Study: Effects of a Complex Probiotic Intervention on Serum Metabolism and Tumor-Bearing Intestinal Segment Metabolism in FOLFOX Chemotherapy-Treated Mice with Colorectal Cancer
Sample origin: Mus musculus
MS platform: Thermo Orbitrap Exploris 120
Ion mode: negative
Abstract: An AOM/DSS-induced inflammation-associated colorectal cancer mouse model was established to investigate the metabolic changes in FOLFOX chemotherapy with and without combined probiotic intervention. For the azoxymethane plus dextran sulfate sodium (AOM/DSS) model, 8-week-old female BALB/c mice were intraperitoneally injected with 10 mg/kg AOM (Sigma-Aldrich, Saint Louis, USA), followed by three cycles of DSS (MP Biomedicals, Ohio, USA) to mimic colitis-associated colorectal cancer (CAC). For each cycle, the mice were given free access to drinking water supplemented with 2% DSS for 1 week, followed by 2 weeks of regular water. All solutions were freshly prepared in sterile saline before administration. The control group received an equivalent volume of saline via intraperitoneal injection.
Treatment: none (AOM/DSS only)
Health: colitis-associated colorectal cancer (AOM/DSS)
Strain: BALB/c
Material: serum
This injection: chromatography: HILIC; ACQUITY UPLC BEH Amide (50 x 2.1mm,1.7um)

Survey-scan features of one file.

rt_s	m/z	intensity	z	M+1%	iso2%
248	256.960	5.1e4	-	-	-
248	305.248	4.9e4	-	-	-
248	71.014	4.9e4	-	-	-
248	295.892	4.8e4	-	-	-
248	115.040	4.7e4	-	-	-
248	286.971	4.6e4	-	-	-
248	171.102	4.5e4	-	-	-
248	119.035	4.3e4	-	-	-
248	283.104	4.2e4	-	-	-
248	149.944	3.1e4	-	-	-
248	103.956	3.1e4	-	-	-
248	125.024	3.0e4	-	-	-
248	298.246	3.0e4	-	-	-
248	99.008	2.9e4	-	-	-
248	185.056	2.8e4	-	-	-
248	238.092	2.7e4	-	-	-
248	145.050	2.6e4	-	-	-
248	134.047	2.5e4	-	-	-
248	271.227	2.4e4	-	-	-
248	133.106	2.4e4	-	-	-
249	89.024	1.6e6	1	3	-
249	196.885	4.9e5	-	-	-
249	158.993	3.1e5	-	-	-
249	594.726	1.1e5	-	-	-
249	94.980	1.0e5	-	-	-
249	272.918	9.4e4	-	-	-
249	251.866	8.3e4	-	-	-
249	374.813	7.7e4	-	-	-
249	98.024	7.3e4	-	-	-
249	197.884	7.0e4	-	-	-
249	143.034	5.5e4	-	-	-
249	380.821	5.1e4	-	-	-
249	257.239	5.1e4	-	-	-
249	117.055	2.9e4	-	-	-
249	127.897	2.5e4	-	-	-
249	130.051	2.4e4	-	-	-
250	330.891	6.6e5	-	-	-
250	254.910	6.0e5	-	-	-
250	253.913	5.7e5	-	-	-
250	270.924	4.6e5	-	-	-
250	304.981	3.2e5	-	-	-
250	348.902	3.0e5	-	-	-
250	274.103	3.0e5	1	10	-
250	309.855	2.9e5	-	-	-
250	408.868	1.8e5	-	-	-
250	135.029	1.5e5	-	-	-
250	220.939	1.3e5	-	-	-
250	234.871	1.2e5	-	-	-
250	207.014	1.2e5	-	-	-
250	112.937	1.1e5	-	-	-
250	392.923	1.1e5	-	-	-
250	238.891	9.5e4	-	-	-
250	390.857	9.1e4	-	-	-
250	200.944	9.0e4	-	-	-
250	239.870	8.4e4	-	-	-
250	116.982	7.7e4	-	-	-
250	121.029	7.4e4	-	-	-
250	372.070	6.1e4	-	-	-
250	155.034	5.3e4	-	-	-
250	138.970	5.3e4	-	-	-
250	350.898	4.1e4	-	-	-
250	264.965	3.1e4	-	-	-
250	88.988	1.7e6	1	3	-
250	287.952	1.5e6	-	-	-
250	366.926	1.2e6	1	18	-
250	272.882	8.8e5	-	-	-
250	210.972	8.5e5	-	-	-
250	289.948	6.8e5	1	15	-
250	330.996	6.8e5	1	13	6
250	314.964	6.2e5	-	-	-
250	348.915	5.8e5	1	20	-
250	269.942	5.1e5	-	-	-
250	101.024	4.9e5	1	6	-
250	312.855	3.7e5	-	-	-
250	290.945	3.6e5	-	-	-
250	198.953	3.6e5	-	-	-
250	365.930	3.1e5	-	-	-
250	312.985	2.6e5	-	-	-
250	310.854	2.6e5	-	-	-
250	115.003	2.5e5	-	-	-
250	236.987	2.5e5	-	-	-
250	271.937	2.2e5	-	-	-
250	306.856	2.2e5	-	-	-
250	372.970	2.1e5	-	-	-
250	390.832	2.1e5	-	-	-
250	273.882	2.1e5	-	-	-
250	177.003	2.0e5	-	-	-
250	240.870	1.9e5	-	-	-
250	444.903	1.8e5	1	18	14
250	209.975	1.7e5	-	-	-
250	329.999	1.5e5	-	-	-
250	347.919	1.5e5	-	-	-
250	408.973	1.5e5	-	-	-
250	311.855	1.5e5	-	-	-
250	260.872	1.5e5	-	-	-
250	313.968	1.4e5	-	-	-
250	308.854	1.3e5	-	-	-
250	235.008	1.3e5	-	-	-
250	272.935	1.3e5	-	-	-
250	238.869	1.2e5	-	-	-
250	145.014	1.2e5	-	-	-
250	192.961	1.0e5	-	-	-
250	237.870	1.0e5	-	-	-
250	294.992	1.0e5	-	-	-
250	389.832	9.0e4	-	-	-
250	315.964	8.5e4	-	-	-
250	233.077	8.4e4	-	-	-
250	392.834	8.4e4	-	-	-
250	274.879	8.3e4	-	-	-
250	197.957	8.2e4	-	-	-
250	171.910	8.2e4	-	-	-
250	426.894	8.1e4	-	-	-
250	235.991	7.2e4	-	-	-
250	242.872	6.7e4	-	-	-
250	283.067	6.3e4	-	-	-
250	82.954	6.1e4	-	-	-
250	311.989	6.0e4	-	-	-
250	236.870	5.9e4	-	-	-
250	371.973	5.8e4	-	-	-
250	216.964	5.6e4	-	-	-
250	360.952	5.1e4	-	-	-
250	342.875	4.8e4	-	-	-
250	192.022	4.7e4	-	-	-
250	327.001	4.6e4	-	-	-
250	283.974	4.5e4	-	-	-
250	211.971	4.3e4	-	-	-
250	181.937	4.1e4	-	-	-
250	279.034	4.1e4	-	-	-
250	199.953	4.1e4	-	-	-
250	153.991	4.0e4	-	-	-
250	443.907	3.8e4	-	-	-
250	316.960	3.4e4	-	-	-
250	176.895	3.3e4	-	-	-
250	138.987	3.2e4	-	-	-
250	191.965	2.9e4	-	-	-
250	364.950	2.9e4	-	-	-
250	200.950	2.9e4	-	-	-
250	166.014	2.5e4	-	-	-
250	84.951	2.5e4	-	-	-
251	282.975	3.6e5	-	-	-
251	262.953	3.2e5	-	-	-
251	132.030	2.0e5	-	-	-
251	340.930	1.2e5	-	-	-
251	281.978	8.7e4	-	-	-
251	261.001	8.3e4	-	-	-
251	333.058	7.0e4	-	-	-
251	282.948	6.9e4	-	-	-
251	243.895	4.5e4	-	-	-
251	212.969	3.5e4	-	-	-
251	305.000	2.8e4	-	-	-
251	284.971	2.7e4	-	-	-
251	181.009	2.6e4	-	-	-
252	85.029	3.8e5	1	6	-
252	111.008	3.5e5	-	-	-
252	200.965	1.2e5	-	-	-
252	110.970	6.4e4	-	-	-
253	88.988	1.2e6	1	4	-
254	171.006	3.5e5	1	4	-
254	101.981	5.8e4	-	-	-
254	260.088	4.0e4	-	-	-
254	187.024	3.8e4	-	-	-
254	283.256	3.0e4	-	-	-
254	253.009	2.8e4	-	-	-
254	356.993	2.6e4	-	-	-
254	212.980	5.3e5	-	-	-
254	303.082	2.8e5	-	-	-
254	285.072	1.8e5	-	-	-
254	173.965	1.2e5	-	-	-
255	563.182	3.0e4	-	-	-
255	686.786	2.6e4	-	-	-
255	230.039	2.3e4	-	-	-
257	189.040	6.5e4	-	-	-
257	300.048	2.9e4	-	-	-
258	138.980	3.7e4	-	-	-
258	595.770	6.6e4	2	57	-
258	337.081	3.8e4	-	-	-
258	229.010	3.5e4	-	-	-
258	246.981	2.5e4	-	-	-
259	175.024	7.7e5	1	6	-
259	157.014	9.4e4	-	-	-
259	274.975	3.0e4	-	-	-
261	467.090	2.5e4	-	-	-
263	616.192	8.7e4	2	50	-
264	794.823	8.7e4	2	91	-
264	217.991	2.6e4	-	-	-
265	275.088	6.4e4	-	-	-
265	344.957	2.8e4	-	-	-
267	141.016	7.7e5	-	-	-
267	158.993	1.2e5	-	-	-
267	673.280	6.3e4	-	-	-
267	710.814	1.6e5	2	77	-
267	660.291	1.3e5	2	54	-
268	403.146	4.3e4	-	-	-
270	174.988	2.2e5	1	5	-
270	239.039	1.2e5	-	-	-
271	781.317	3.2e5	2	76	-
271	792.308	2.6e4	-	-	-
271	520.877	2.5e4	-	-	-
273	116.928	1.5e5	-	-	-
273	804.331	6.2e4	-	-	-
273	696.281	4.3e4	-	-	-
274	818.851	1.7e6	2	82	-
274	829.842	1.3e5	2	96	-
274	545.565	1.3e5	3	78	-
274	90.984	6.2e4	-	-	-
274	837.828	5.9e4	2	91	-
274	840.832	5.8e4	2	61	-
274	91.040	5.1e4	-	-	-
274	259.022	4.6e4	-	-	-
274	848.818	4.4e4	2	75	-
274	653.153	3.9e4	-	-	-
274	154.975	2.8e4	-	-	-
274	91.095	2.5e4	-	-	-
275	141.016	9.3e5	-	-	-
275	101.024	5.9e5	-	-	-
275	768.327	4.3e5	2	77	-
275	196.994	1.1e5	-	-	-
275	779.319	3.6e4	2	70	-
275	203.103	3.5e4	-	-	-
275	299.005	3.2e4	-	-	-
275	511.883	2.6e4	-	-	-
275	195.050	1.1e5	-	-	-
275	796.322	7.5e4	2	82	-
275	143.991	6.9e4	-	-	-
275	673.704	5.6e4	2	55	-
275	787.316	4.9e4	2	66	-
276	896.901	1.2e5	2	99	-
276	899.878	4.6e4	-	-	-
276	968.022	4.5e4	-	-	-
276	373.042	4.4e4	-	-	-
276	870.919	4.0e4	-	-	-
276	381.008	2.4e4	-	-	-
277	804.320	2.8e5	2	84	-
277	302.146	4.8e4	-	-	-
277	163.024	3.1e4	-	-	-
277	140.011	2.9e4	-	-	-
277	176.044	2.8e4	-	-	-
277	846.879	2.5e4	-	-	-
278	88.988	9.4e5	-	-	-
278	1088.774	7.8e4	-	-	-
278	242.079	5.4e4	-	-	-
278	112.040	2.8e4	-	-	-
278	202.026	2.6e4	-	-	-
278	253.019	2.4e4	-	-	-
278	117.019	1.4e5	-	-	-
278	967.576	9.0e4	-	-	-
278	967.356	6.1e4	3	182	-
278	284.971	2.9e4	-	-	-
279	161.009	4.5e4	-	-	-
279	360.952	3.5e4	-	-	-
279	305.000	3.5e4	-	-	-
279	236.065	3.0e4	-	-	-
279	260.124	2.7e4	-	-	-
280	967.910	7.0e4	-	-	-
280	162.030	4.0e4	-	-	-
280	1089.276	3.4e4	-	-	-
280	239.016	2.8e4	-	-	-
281	116.928	2.3e5	-	-	-
281	274.140	1.3e5	1	13	-
281	1088.650	7.0e4	-	-	-
281	1088.400	5.4e4	2	154	-
281	368.058	3.4e4	-	-	-
281	308.854	3.3e4	-	-	-
281	171.066	3.0e4	-	-	-
281	871.018	2.8e4	-	-	-
281	274.989	2.6e4	-	-	-
282	141.016	8.6e5	-	-	-
282	111.008	1.2e5	-	-	-
282	425.080	1.0e5	-	-	-
282	967.799	9.4e4	-	-	-
282	205.035	6.6e4	-	-	-
282	870.819	5.9e4	-	-	-
282	311.855	2.9e4	-	-	-
282	296.122	2.6e4	-	-	-
282	968.246	2.4e4	-	-	-
282	154.062	3.7e5	1	8	-
282	340.930	1.1e5	-	-	-
282	824.251	7.8e4	2	71	-
282	1088.524	6.6e4	-	-	-
282	309.855	4.7e4	-	-	-
282	105.989	3.9e4	-	-	-
282	178.983	3.4e4	-	-	-
282	968.132	3.0e4	-	-	-
282	418.905	2.9e4	-	-	-
282	84.951	2.6e4	-	-	-
282	223.019	2.4e4	-	-	-
284	611.143	1.8e5	1	24	11
284	372.970	5.8e4	-	-	-
284	310.854	4.7e4	-	-	-
285	116.928	2.5e5	-	-	-
285	294.993	1.7e5	1	9	-
285	305.068	6.3e4	-	-	-
285	1089.150	5.7e4	-	-	-
285	87.008	4.3e4	-	-	-
285	967.466	8.0e4	-	-	-
285	1090.779	4.6e4	-	-	-
285	293.996	3.9e4	-	-	-
285	191.010	3.1e4	-	-	-
286	1089.025	6.4e4	-	-	-
286	270.002	4.3e4	-	-	-
286	633.125	4.1e4	-	-	-
286	870.720	3.1e4	-	-	-
288	181.014	3.2e4	-	-	-
289	213.085	8.9e4	-	-	-
289	216.059	7.7e4	-	-	-
289	178.972	2.9e4	-	-	-
289	118.998	2.7e4	-	-	-
290	131.082	4.2e5	1	6	-
290	285.154	4.0e4	-	-	-
291	96.969	1.6e5	-	-	-
291	111.008	1.6e5	1	6	-
291	305.047	4.9e4	-	-	-
291	78.959	2.8e4	-	-	-
291	283.255	3.0e4	-	-	-
291	328.026	2.5e4	-	-	-
292	255.107	4.4e4	-	-	-
293	189.124	2.4e4	-	-	-
294	145.098	6.8e5	-	-	-
294	173.104	2.0e5	-	-	-
294	469.160	2.6e4	-	-	-
294	369.096	2.4e4	-	-	-
294	253.987	2.3e4	-	-	-
294	299.169	4.1e4	-	-	-
295	230.075	1.0e5	-	-	-
295	278.999	6.0e4	-	-	-
295	242.051	3.4e4	-	-	-
295	496.159	2.7e4	-	-	-
295	217.057	2.7e4	-	-	-
295	870.619	2.5e4	-	-	-
296	145.098	9.1e5	1	7	-
296	313.185	5.5e4	-	-	-
297	307.150	9.3e4	-	-	-
297	425.122	9.1e4	1	21	-
297	319.062	1.3e5	1	15	-
297	330.031	8.6e4	-	-	-
297	356.170	6.1e4	-	-	-
298	398.123	1.2e5	-	-	-
298	265.056	4.3e4	-	-	-
299	229.979	2.6e4	-	-	-
299	326.966	2.5e4	-	-	-
300	133.014	6.5e5	-	-	-
300	141.016	6.4e5	-	-	-
300	355.977	2.5e5	1	18	-
300	116.928	2.4e5	-	-	-
300	295.919	1.4e5	-	-	-
300	227.004	9.4e4	-	-	-
300	348.041	6.9e4	1	20	-
300	320.047	5.9e4	-	-	-
300	433.954	3.9e4	-	-	-
300	278.000	6.2e5	-	-	-
302	133.014	5.8e5	-	-	-
303	307.956	6.1e4	-	-	-
303	281.240	3.5e4	-	-	-
304	249.986	2.9e4	-	-	-
305	403.943	4.8e4	1	29	-
305	385.933	2.9e4	-	-	-
305	134.894	2.7e4	-	-	-
305	451.874	2.4e4	-	-	-
306	325.966	1.4e5	-	-	-
306	248.988	4.4e4	-	-	-
306	279.996	4.0e4	-	-	-
306	296.919	2.6e4	-	-	-
307	247.989	4.2e5	-	-	-
307	88.988	3.2e5	-	-	-
307	220.082	2.4e4	-	-	-
307	174.946	4.6e4	-	-	-
307	149.046	3.5e4	-	-	-
307	161.913	3.2e4	-	-	-
307	191.055	2.5e4	-	-	-
308	141.016	6.5e5	-	-	-
308	133.014	6.2e5	-	-	-
308	126.905	4.5e4	-	-	-
309	313.930	1.7e6	-	-	-
309	236.952	3.8e5	1	12	3
309	314.929	3.5e5	-	-	-
309	315.926	1.8e5	-	-	-
309	237.950	1.5e5	-	-	-
309	244.960	3.9e4	-	-	-
309	311.855	2.9e4	-	-	-
309	285.919	2.8e4	-	-	-
309	316.925	2.6e4	-	-	-
310	373.897	9.6e4	1	27	18
310	393.903	8.1e4	1	23	-
310	469.884	7.7e4	1	30	-
310	154.947	6.9e4	-	-	-
310	233.923	5.4e4	-	-	-
310	340.930	5.3e4	-	-	-
310	87.008	4.1e4	-	-	-
310	234.913	3.5e4	-	-	-
310	172.957	8.6e5	-	-	-
310	141.016	6.8e5	-	-	-
310	391.907	4.8e5	-	-	-
310	116.928	4.7e5	-	-	-
310	232.924	3.6e5	-	-	-
310	274.879	1.6e5	-	-	-
310	240.870	1.5e5	-	-	-
310	166.983	1.3e5	-	-	-
310	238.869	1.1e5	-	-	-
310	234.871	1.1e5	-	-	-
310	270.888	1.0e5	-	-	-
